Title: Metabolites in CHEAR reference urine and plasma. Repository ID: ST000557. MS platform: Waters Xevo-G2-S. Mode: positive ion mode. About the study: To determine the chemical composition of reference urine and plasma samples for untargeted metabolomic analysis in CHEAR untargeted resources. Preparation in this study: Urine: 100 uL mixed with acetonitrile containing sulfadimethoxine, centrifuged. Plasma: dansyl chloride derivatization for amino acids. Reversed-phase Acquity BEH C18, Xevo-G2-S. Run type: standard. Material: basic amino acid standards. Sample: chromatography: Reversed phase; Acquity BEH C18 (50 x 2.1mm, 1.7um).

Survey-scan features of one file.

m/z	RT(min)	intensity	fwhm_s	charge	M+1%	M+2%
585.042	1.80	6.8e2	22	-	-	-
250.046	1.80	6.7e2	9	-	-	-
156.080	1.80	6.7e2	17	-	-	-
666.110	1.80	6.4e2	7	-	-	-
773.144	1.80	5.1e2	15	-	-	-
773.693	1.80	4.6e2	6	2	64	-
639.682	1.80	3.9e2	15	-	-	-
582.104	1.82	1.2e3	13	-	-	-
250.052	1.82	1.2e3	19	-	-	-
272.046	1.82	1.2e3	6	-	-	-
808.111	1.82	9.6e2	10	-	-	-
556.197	1.82	9.5e2	7	-	-	-
792.131	1.82	9.1e2	16	-	-	-
1058.173	1.82	8.5e2	8	-	-	-
302.030	1.82	8.5e2	6	-	-	-
784.168	1.82	8.3e2	7	-	-	-
829.082	1.82	7.1e2	9	-	-	-
776.684	1.82	6.4e2	7	-	-	-
574.038	1.82	6.1e2	8	-	-	-
814.148	1.82	5.6e2	16	-	-	-
792.165	1.82	5.4e2	25	-	-	-
585.055	1.82	5.1e2	18	-	-	-
183.016	1.82	4.8e2	8	-	-	-
776.154	1.84	1.5e3	21	-	-	-
579.263	1.84	1.4e3	6	-	-	-
404.056	1.84	1.3e3	15	2	42	-
290.037	1.84	1.3e3	6	-	-	-
1133.518	1.84	1.2e3	21	-	-	-
1111.607	1.84	1.2e3	6	-	-	-
1111.477	1.84	1.1e3	12	-	-	-
556.177	1.84	9.6e2	7	-	-	-
255.014	1.84	9.3e2	12	-	-	-
239.030	1.84	8.6e2	11	-	-	-
578.215	1.84	8.6e2	8	-	-	-
666.625	1.84	8.3e2	10	-	-	-
272.008	1.84	8.0e2	20	-	-	-
396.568	1.84	7.6e2	24	-	-	-
522.611	1.84	7.5e2	7	-	-	-
541.076	1.84	6.9e2	21	-	-	-
556.023	1.84	5.8e2	9	-	-	-
